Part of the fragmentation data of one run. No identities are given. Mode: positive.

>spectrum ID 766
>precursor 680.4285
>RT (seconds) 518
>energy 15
# M/Z	intensity
679.458	8.7
680.428	100.0
680.465	4.0
680.744	1.2
680.755	3.0

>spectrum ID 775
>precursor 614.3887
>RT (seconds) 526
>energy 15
# M/Z	intensity
614.389	100.0

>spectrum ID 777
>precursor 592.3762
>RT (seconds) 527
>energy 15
# M/Z	intensity
591.404	2.2
592.376	100.0
592.412	1.0
592.700	3.8

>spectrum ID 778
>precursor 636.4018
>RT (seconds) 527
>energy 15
# M/Z	intensity
89.060	0.6
636.402	100.0

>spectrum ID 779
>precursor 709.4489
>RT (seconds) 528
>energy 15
# M/Z	intensity
708.944	0.8
709.448	100.0
709.782	2.0

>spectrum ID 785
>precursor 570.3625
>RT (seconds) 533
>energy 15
# M/Z	intensity
510.264	1.2
570.363	100.0

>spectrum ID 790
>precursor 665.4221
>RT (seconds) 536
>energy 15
# M/Z	intensity
664.420	1.6
665.245	0.6
665.383	26.0
665.422	100.0
665.752	1.9

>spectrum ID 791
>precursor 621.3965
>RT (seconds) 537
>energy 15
# M/Z	intensity
621.357	11.8
621.397	100.0

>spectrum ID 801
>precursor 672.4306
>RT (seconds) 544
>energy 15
# M/Z	intensity
671.418	1.1
672.431	100.0

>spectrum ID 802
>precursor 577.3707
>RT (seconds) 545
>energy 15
# M/Z	intensity
86.097	0.6
301.137	1.3
577.371	100.0

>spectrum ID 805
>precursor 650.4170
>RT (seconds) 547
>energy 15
# M/Z	intensity
650.069	1.0
650.417	100.0
650.739	1.8

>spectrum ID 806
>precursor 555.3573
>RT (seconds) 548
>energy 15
# M/Z	intensity
533.996	0.9
553.685	0.9
555.358	100.0

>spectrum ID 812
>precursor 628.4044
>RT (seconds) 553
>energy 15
# M/Z	intensity
628.405	100.0
628.867	0.5

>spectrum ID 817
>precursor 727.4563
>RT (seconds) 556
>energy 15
# M/Z	intensity
641.347	2.0
642.350	0.6
727.456	100.0

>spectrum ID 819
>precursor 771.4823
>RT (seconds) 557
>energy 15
# M/Z	intensity
184.073	4.6
685.381	0.6
771.482	100.0

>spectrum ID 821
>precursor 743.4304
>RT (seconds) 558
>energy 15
# M/Z	intensity
86.097	2.0
89.059	0.6
125.000	2.2
133.087	0.6
146.984	0.5
184.073	22.5
447.251	0.5
603.530	2.0
604.545	0.5
621.479	3.7
622.482	1.7
637.860	0.5
710.814	0.5
743.431	100.0

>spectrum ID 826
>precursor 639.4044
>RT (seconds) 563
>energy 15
# M/Z	intensity
199.094	0.7
639.405	100.0

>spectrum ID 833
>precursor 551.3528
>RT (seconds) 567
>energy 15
# M/Z	intensity
89.060	0.8
184.073	1.0
271.155	1.2
274.150	0.6
303.137	0.7
328.044	0.8
425.215	1.4
429.314	0.5
456.735	0.7
516.349	0.5
524.265	0.5
524.374	0.8
525.265	0.7
551.353	100.0

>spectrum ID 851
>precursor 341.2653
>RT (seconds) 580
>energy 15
# M/Z	intensity
69.071	32.5
81.070	31.2
93.033	57.8
106.055	54.7
109.103	37.5
129.095	35.9
131.085	42.0
133.102	53.1
165.932	39.1
176.142	28.1
189.854	29.7
191.010	59.4
212.053	29.7
221.875	46.9
224.036	31.2
227.085	35.9
249.128	39.1
264.270	54.7
272.053	28.1
283.138	34.4
327.826	29.7
341.266	100.0

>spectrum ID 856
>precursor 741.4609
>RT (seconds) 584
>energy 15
# M/Z	intensity
86.097	12.5
133.086	9.3
184.072	100.0
424.260	5.7
446.768	6.0
509.976	5.7
577.344	6.5
603.534	12.7
621.488	7.2
621.550	11.5
633.914	6.1
648.123	5.8
671.816	5.8
691.097	6.2
702.433	7.8
719.454	7.2
726.651	6.8
727.253	5.9
730.313	9.2
734.788	5.8
738.706	5.6
741.456	74.9

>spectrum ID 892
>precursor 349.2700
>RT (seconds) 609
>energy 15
# M/Z	intensity
114.092	19.4
115.093	22.6
133.099	19.4
134.110	16.1
142.118	28.0
145.105	38.7
151.138	41.9
184.068	16.1
230.148	26.9
243.069	18.3
320.238	46.3
331.799	71.0
349.271	100.0

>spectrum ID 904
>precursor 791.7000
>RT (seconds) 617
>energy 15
# M/Z	intensity
89.060	23.1
184.073	100.0
186.217	25.5
395.300	21.9
520.978	25.5
597.484	20.4
626.139	25.5
628.878	24.7
649.518	21.9
667.879	34.5
707.357	23.9
708.304	25.9
721.480	21.9
730.937	23.5
731.449	39.6
733.459	21.6
735.499	29.9
738.198	30.2
747.479	21.9
780.536	36.8
782.554	38.4
791.695	23.5

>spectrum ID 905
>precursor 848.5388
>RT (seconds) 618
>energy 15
# M/Z	intensity
146.981	6.9
575.492	6.9
597.485	26.9
598.482	13.6
626.297	5.4
704.452	4.9
721.477	43.9
722.480	12.6
751.011	5.2
780.545	100.0
780.564	17.5
781.536	9.7
781.557	33.0
782.550	14.9
789.464	12.4
791.479	7.8
792.484	6.4
805.204	5.6
806.047	6.2
830.536	7.0
846.929	6.2
848.545	17.2

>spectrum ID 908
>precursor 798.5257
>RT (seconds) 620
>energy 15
# M/Z	intensity
162.957	2.9
164.955	2.8
184.073	8.9
280.311	2.6
576.503	6.3
614.459	8.9
736.053	2.3
737.448	9.4
738.451	90.9
739.435	10.7
739.446	24.5
739.461	25.9
740.443	7.7
740.463	6.9
741.457	3.4
772.630	2.8
776.465	2.7
781.967	2.3
796.504	3.1
796.525	6.9
796.890	3.4
798.525	100.0

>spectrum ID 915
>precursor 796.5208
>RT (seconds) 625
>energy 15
# M/Z	intensity
73.954	1.8
89.059	2.6
118.025	1.7
184.070	2.5
184.075	2.8
575.494	4.3
576.497	2.0
592.689	1.9
606.188	1.9
613.455	3.2
627.534	1.8
688.779	1.9
737.449	63.4
738.448	21.2
739.447	9.1
740.458	3.2
757.945	2.9
770.464	1.8
782.772	1.8
782.816	2.2
785.661	1.8
796.519	100.0

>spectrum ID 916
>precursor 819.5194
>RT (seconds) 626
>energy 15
# M/Z	intensity
184.073	81.2
238.816	35.0
476.292	42.4
498.969	52.5
511.818	35.0
534.322	37.6
541.014	38.1
616.045	38.1
658.665	42.4
687.412	35.0
710.929	36.8
757.216	47.1
763.459	83.7
767.469	35.5
768.163	36.0
782.782	64.1
794.089	69.4
802.880	42.9
804.122	43.4
804.255	56.7
818.014	58.3
819.529	100.0

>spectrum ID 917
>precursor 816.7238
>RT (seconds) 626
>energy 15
# M/Z	intensity
184.070	35.6
184.076	89.5
351.700	34.0
543.326	29.4
574.096	100.0
614.122	42.6
677.782	31.9
681.603	32.3
689.417	29.4
728.089	43.8
739.708	33.2
741.858	37.4
743.430	71.9
768.213	57.4
780.553	35.3
781.234	34.5
814.702	36.2
814.942	47.7
815.007	54.9
815.067	33.2
815.097	39.9
815.133	38.4

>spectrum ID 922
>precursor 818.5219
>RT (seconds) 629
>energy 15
# M/Z	intensity
184.073	68.5
439.520	48.9
488.318	40.5
536.718	42.2
613.934	45.0
660.736	45.5
683.996	42.7
684.433	46.6
693.434	48.9
728.459	47.2
757.993	55.1
777.680	41.6
783.101	100.0
788.113	44.4
800.243	48.3
803.526	53.4
803.753	55.1
804.076	47.2
809.392	68.5
809.479	38.2
809.505	68.5
818.527	62.1

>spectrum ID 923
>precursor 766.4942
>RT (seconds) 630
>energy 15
# M/Z	intensity
125.000	21.0
184.072	100.0
341.304	18.8
357.226	13.8
446.265	13.6
524.120	20.8
545.600	15.0
597.482	39.3
650.081	14.6
651.409	14.1
689.752	17.2
694.424	16.9
721.454	16.9
721.480	17.1
722.476	14.2
723.604	15.9
729.117	16.7
732.453	17.8
736.456	16.5
742.951	16.3
755.360	19.5
758.558	26.4

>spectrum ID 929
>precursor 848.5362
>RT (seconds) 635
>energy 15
# M/Z	intensity
146.981	14.9
575.505	18.5
597.481	38.9
598.485	17.5
640.428	10.7
656.939	10.8
702.931	11.1
721.462	12.3
721.481	14.2
722.476	17.6
780.545	100.0
781.533	14.1
781.549	47.7
782.545	12.1
788.636	11.0
831.540	14.8
833.262	15.3
833.530	8.7
836.190	10.5
837.717	11.5
838.493	10.7
848.541	50.7

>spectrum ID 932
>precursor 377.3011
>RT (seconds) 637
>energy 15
# M/Z	intensity
55.986	3.3
56.980	3.3
140.055	10.9
141.056	4.3
142.052	3.1
163.110	3.3
169.103	9.4
193.028	4.3
196.833	3.3
197.830	6.6
199.020	3.3
212.143	4.0
216.171	5.5
267.112	4.3
275.818	6.3
276.296	4.1
289.250	3.0
292.202	3.1
298.327	3.1
330.720	2.6
334.303	3.8
377.300	100.0

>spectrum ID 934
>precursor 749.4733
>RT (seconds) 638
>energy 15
# M/Z	intensity
89.060	100.0
186.121	40.6
195.109	51.7
431.995	41.7
476.291	43.3
504.165	53.3
592.858	46.1
699.953	66.2
703.641	69.4
718.524	62.8
726.730	52.2
731.443	72.8
735.034	55.0
735.255	63.3
736.475	70.8
738.251	43.9
738.641	74.4
738.860	95.6
738.951	51.1
746.012	49.4
747.746	44.4
749.474	62.3

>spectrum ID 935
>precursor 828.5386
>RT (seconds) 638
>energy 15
# M/Z	intensity
184.073	87.6
191.127	62.3
229.143	69.2
461.033	71.5
521.577	100.0
526.826	76.1
577.863	66.9
623.843	65.4
624.660	68.4
650.903	73.8
651.383	65.4
654.594	96.1
672.915	93.8
677.317	73.8
807.852	99.2
811.243	91.5
811.293	95.4
812.698	71.5
814.038	64.6
817.695	75.4
818.115	87.6
828.547	88.2

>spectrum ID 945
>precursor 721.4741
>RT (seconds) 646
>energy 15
# M/Z	intensity
89.061	28.4
191.109	17.3
358.204	19.1
364.262	17.5
394.241	21.5
401.250	23.6
464.084	18.9
484.084	22.6
540.088	21.5
582.112	17.3
584.618	23.6
597.481	22.2
599.491	28.7
620.050	25.0
627.397	18.3
650.086	25.5
693.924	21.3
709.603	21.8
709.922	18.1
711.781	41.7
712.200	28.4
721.469	100.0

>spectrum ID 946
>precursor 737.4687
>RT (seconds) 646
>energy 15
# M/Z	intensity
335.741	37.1
394.896	23.6
396.221	20.2
429.900	18.7
446.266	19.9
455.965	20.6
503.323	27.6
512.322	21.8
512.813	26.4
552.339	62.3
578.030	46.6
598.024	23.0
601.707	19.9
603.968	28.8
694.925	34.8
716.031	19.9
720.819	21.2
723.205	21.8
725.066	23.6
732.270	20.2
737.459	100.0
737.476	40.2

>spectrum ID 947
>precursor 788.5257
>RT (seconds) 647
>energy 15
# M/Z	intensity
86.096	15.9
125.000	6.4
184.074	100.0
316.668	7.1
463.274	6.7
475.803	7.7
588.034	7.9
592.371	7.2
594.532	11.3
600.712	6.4
698.776	9.5
709.436	6.5
710.961	9.5
711.960	7.5
731.489	9.7
738.940	6.6
755.753	6.5
765.473	6.7
770.747	6.5
774.765	6.7
780.552	7.3
786.896	7.0

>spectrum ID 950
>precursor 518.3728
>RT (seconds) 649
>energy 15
# M/Z	intensity
155.024	2.1
249.067	38.0
250.069	5.8
305.129	44.2
306.133	8.9
361.191	100.0
362.195	20.3
363.200	3.2
417.255	34.4
418.256	9.3
419.260	3.8
473.314	26.2
474.318	5.6

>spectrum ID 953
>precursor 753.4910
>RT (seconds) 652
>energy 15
# M/Z	intensity
89.060	65.8
133.085	68.2
490.304	64.6
528.326	59.3
549.318	95.3
620.893	64.6
627.361	83.2
640.719	54.9
669.911	77.9
675.054	54.9
685.755	59.3
690.235	56.6
706.426	58.4
723.355	98.2
725.455	87.6
733.557	64.6
737.723	56.6
738.486	100.0
738.629	55.8
739.664	63.7
745.219	69.9
753.489	76.1

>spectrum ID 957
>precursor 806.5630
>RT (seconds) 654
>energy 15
# M/Z	intensity
146.982	10.9
184.077	6.3
370.218	5.9
429.951	6.2
601.517	15.9
602.516	7.4
623.497	72.9
624.495	17.3
624.507	6.4
625.507	14.2
747.485	31.9
747.511	6.8
748.475	7.4
748.498	16.4
750.505	6.5
759.950	6.7
771.720	6.6
785.013	6.7
790.920	6.6
801.677	5.6
806.561	100.0
806.575	35.1

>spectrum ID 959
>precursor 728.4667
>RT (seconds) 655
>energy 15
# M/Z	intensity
179.116	61.4
229.154	61.4
460.277	80.7
464.283	62.5
525.332	100.0
596.387	62.5
626.059	64.8
650.647	93.2
651.046	78.4
666.582	63.6
680.100	65.9
683.412	71.6
684.967	59.1
687.443	90.9
688.459	85.2
698.843	79.5
713.787	80.7
717.860	63.6
718.941	77.3
719.491	73.9
726.918	79.5
728.469	73.9

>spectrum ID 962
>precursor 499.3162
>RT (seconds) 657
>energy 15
# M/Z	intensity
117.073	98.5
159.959	33.3
181.046	36.4
197.052	74.2
219.084	42.4
222.041	30.3
237.079	45.4
238.084	47.5
238.093	71.0
269.971	34.9
278.117	100.0
285.781	84.8
294.160	65.1
306.153	39.4
316.337	30.3
317.758	40.9
335.225	54.5
359.307	59.1
363.214	60.6
388.809	30.3
487.450	42.4
499.314	97.6

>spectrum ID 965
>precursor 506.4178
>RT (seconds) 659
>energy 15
# M/Z	intensity
93.070	3.9
107.085	3.4
109.064	3.8
113.043	2.6
135.115	2.7
169.072	2.6
171.122	7.2
171.159	2.8
184.075	3.5
197.138	12.0
234.233	2.9
261.223	4.5
295.206	21.3
295.211	8.6
295.248	3.7
296.212	6.0
306.273	8.2
340.266	100.0
340.390	2.9
341.268	22.5
402.725	3.4
456.467	2.8

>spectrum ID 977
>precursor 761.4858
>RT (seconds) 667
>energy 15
# M/Z	intensity
184.074	51.5
185.077	17.1
411.246	8.5
418.277	7.2
484.297	8.1
514.590	6.5
520.903	7.2
567.029	8.2
600.032	8.1
650.743	10.3
689.859	7.3
718.262	14.5
735.688	7.5
738.478	8.6
740.983	6.7
745.469	8.5
746.250	6.8
750.790	7.0
750.886	8.2
752.492	9.0
761.476	100.0
761.490	44.5

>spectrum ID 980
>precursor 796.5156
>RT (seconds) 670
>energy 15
# M/Z	intensity
177.112	11.0
184.074	53.8
496.502	22.7
516.339	14.7
597.026	10.8
622.631	12.2
649.971	15.1
673.512	16.0
698.687	11.9
734.393	11.7
737.437	13.0
737.450	20.2
738.452	36.1
752.578	16.7
776.061	11.0
783.590	17.3
784.659	19.2
785.478	12.3
785.888	11.6
788.093	18.3
794.154	13.6
796.517	100.0

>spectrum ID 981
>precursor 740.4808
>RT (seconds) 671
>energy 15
# M/Z	intensity
184.072	39.6
327.194	39.6
438.768	53.6
442.283	49.8
489.304	29.5
494.539	36.2
503.833	37.7
506.818	46.4
529.988	40.6
530.318	31.9
541.590	42.5
579.534	43.0
587.042	35.7
602.347	40.1
642.254	27.1
656.382	34.3
680.095	33.8
713.671	44.0
726.602	28.0
729.461	100.0
734.036	27.1
740.473	70.5

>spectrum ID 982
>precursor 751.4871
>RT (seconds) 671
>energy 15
# M/Z	intensity
89.059	59.6
136.092	45.0
227.186	49.7
247.828	72.2
367.416	67.5
383.890	43.0
415.924	45.7
447.674	100.0
510.318	77.5
576.860	45.7
585.035	54.3
621.860	49.0
633.504	57.6
647.057	48.3
663.213	49.0
678.921	52.3
685.767	53.7
697.808	60.3
710.609	78.1
734.627	51.0
741.454	71.5
751.484	50.1

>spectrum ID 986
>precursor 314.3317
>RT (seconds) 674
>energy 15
# M/Z	intensity
116.107	2.9
130.123	2.6
314.332	100.0

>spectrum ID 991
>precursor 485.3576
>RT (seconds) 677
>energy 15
# M/Z	intensity
85.981	1.7
121.987	2.3
178.848	2.3
186.831	1.9
201.085	2.0
217.775	2.0
237.112	1.7
239.180	1.9
257.067	2.4
271.891	2.1
286.339	1.7
315.986	1.7
341.730	1.9
362.177	1.7
374.190	1.7
378.901	1.7
387.020	2.3
389.355	1.9
412.406	2.2
450.841	1.9
467.445	1.9
485.357	100.0

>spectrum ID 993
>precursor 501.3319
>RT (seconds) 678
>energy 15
# M/Z	intensity
129.888	29.2
271.243	93.8
276.261	33.4
277.143	37.5
296.682	64.6
307.964	54.2
308.684	39.6
328.777	58.4
338.943	31.3
356.126	39.6
384.092	47.9
431.353	64.6
446.429	31.3
457.366	54.2
458.168	79.2
459.331	41.7
471.974	100.0
477.083	54.2
483.252	52.1

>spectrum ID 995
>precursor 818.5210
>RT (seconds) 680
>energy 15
# M/Z	intensity
184.075	22.4
359.374	24.9
427.151	21.1
428.253	32.8
474.423	21.6
605.381	33.2
614.802	27.4
635.491	22.0
664.924	36.5
719.117	23.6
719.715	31.5
730.050	22.0
759.134	42.3
766.265	33.6
767.981	32.3
775.921	28.2
778.154	28.2
780.045	28.2
782.565	27.8
796.493	24.5
816.503	35.3
818.529	100.0

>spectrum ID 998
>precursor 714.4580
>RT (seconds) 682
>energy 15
# M/Z	intensity
351.220	54.5
417.753	22.4
420.256	39.5
445.765	31.6
447.199	23.7
504.661	24.9
519.319	32.8
520.314	23.7
547.021	33.6
563.341	32.0
565.758	91.6
606.140	30.8
631.387	33.6
673.222	27.3
682.431	22.5
697.928	24.9
700.820	35.9
702.098	53.3
704.439	48.2
704.589	27.7
704.704	22.9
714.448	100.0

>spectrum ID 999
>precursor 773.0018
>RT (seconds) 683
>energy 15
# M/Z	intensity
89.060	40.7
184.072	100.0
267.720	30.6
425.260	26.6
493.549	32.6
497.294	27.0
538.663	28.2
584.855	35.4
597.649	27.4
625.223	41.5
634.803	40.3
656.393	31.4
656.608	27.8
667.424	27.0
671.722	78.9
680.095	46.3
697.532	35.8
742.803	33.8
747.106	26.6
755.736	26.2
757.885	33.0
770.467	31.0

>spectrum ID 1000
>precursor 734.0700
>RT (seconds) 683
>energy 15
# M/Z	intensity
263.830	100.0
465.944	61.3
497.314	54.4
544.326	81.1
554.046	62.4
558.599	53.4
577.159	72.2
610.364	55.4
614.028	66.3
616.878	58.4
616.889	97.5
636.384	85.1
663.667	62.4
666.406	60.4
675.676	61.3
687.205	74.2
703.437	75.2
714.454	90.0
722.056	65.3
723.843	78.2
725.943	67.3
729.793	56.4

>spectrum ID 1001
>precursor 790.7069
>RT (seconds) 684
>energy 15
# M/Z	intensity
184.073	19.3
479.307	18.8
590.876	15.4
606.139	16.2
607.370	15.7
637.378	17.9
668.911	21.4
679.182	17.3
690.071	15.9
711.246	15.6
719.195	19.0
732.503	23.4
745.619	18.2
748.131	17.9
748.233	15.9
748.385	31.2
754.484	20.8
760.189	27.4
760.444	21.6
780.506	45.9
790.696	78.1
790.714	100.0

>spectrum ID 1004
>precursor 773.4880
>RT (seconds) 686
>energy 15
# M/Z	intensity
86.098	27.8
184.073	100.0
430.249	18.5
502.298	26.6
554.451	23.1
574.392	21.1
599.380	23.7
652.588	17.9
655.420	20.0
657.198	21.4
663.430	20.3
701.448	24.3
732.530	21.4
735.847	19.4
751.725	17.3
755.895	18.2
757.636	41.7
757.717	20.0
759.256	20.8
769.697	19.1
769.742	18.5
773.495	48.1

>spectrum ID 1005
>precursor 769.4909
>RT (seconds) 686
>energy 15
# M/Z	intensity
133.089	14.3
184.074	100.0
206.152	14.8
236.190	13.9
389.934	16.1
421.264	17.8
475.285	27.0
555.466	23.7
603.764	19.0
605.900	13.9
606.778	17.8
613.371	15.1
671.086	18.8
683.416	18.8
695.421	28.7
732.962	16.8
738.285	16.6
746.383	16.1
755.481	21.3
755.804	20.3
759.662	30.4
760.488	21.0

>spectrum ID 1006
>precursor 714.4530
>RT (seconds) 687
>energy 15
# M/Z	intensity
89.060	19.8
393.251	18.9
409.243	20.3
461.286	23.1
497.803	28.5
544.333	20.6
546.857	20.1
561.359	29.2
580.856	23.4
627.985	14.5
641.717	17.6
643.901	25.1
647.199	17.8
651.913	24.2
651.940	16.4
653.423	37.0
659.410	17.6
680.736	14.5
685.325	16.4
697.938	40.1
705.308	17.0
714.455	100.0

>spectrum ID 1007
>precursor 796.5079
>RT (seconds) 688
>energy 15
# M/Z	intensity
184.072	45.9
190.913	15.7
227.121	16.7
480.944	20.6
558.671	17.0
573.354	32.3
662.231	19.3
700.237	18.5
736.024	17.0
738.202	19.6
738.446	22.7
739.469	27.1
747.791	32.9
756.659	25.8
777.944	23.5
778.905	16.2
779.747	23.7
781.695	23.0
781.916	16.4
782.094	20.9
794.907	27.9
796.513	100.0

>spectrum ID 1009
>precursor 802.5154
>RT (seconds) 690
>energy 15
# M/Z	intensity
184.072	54.4
596.285	33.2
598.389	26.7
611.606	24.9
688.638	25.8
696.852	25.8
723.684	33.5
732.639	28.8
734.865	32.6
744.913	42.1
751.278	24.3
760.265	23.7
772.807	28.8
774.594	28.2
780.998	40.9
787.715	34.1
789.083	24.6
789.403	25.2
789.993	31.2
797.782	24.9
800.038	25.8
802.510	100.0

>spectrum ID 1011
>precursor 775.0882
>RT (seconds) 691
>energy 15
# M/Z	intensity
135.156	30.1
184.073	100.0
185.076	33.3
393.251	29.2
474.287	29.6
536.728	34.7
551.937	28.7
577.357	30.1
611.111	50.0
624.609	30.6
651.899	35.7
694.745	38.9
699.167	35.2
701.844	49.1
710.426	38.9
722.328	40.7
737.022	33.3
744.061	40.3
756.506	28.7
763.029	43.1
763.864	38.4
764.268	42.9

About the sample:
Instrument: Waters SYNAPT G2-S
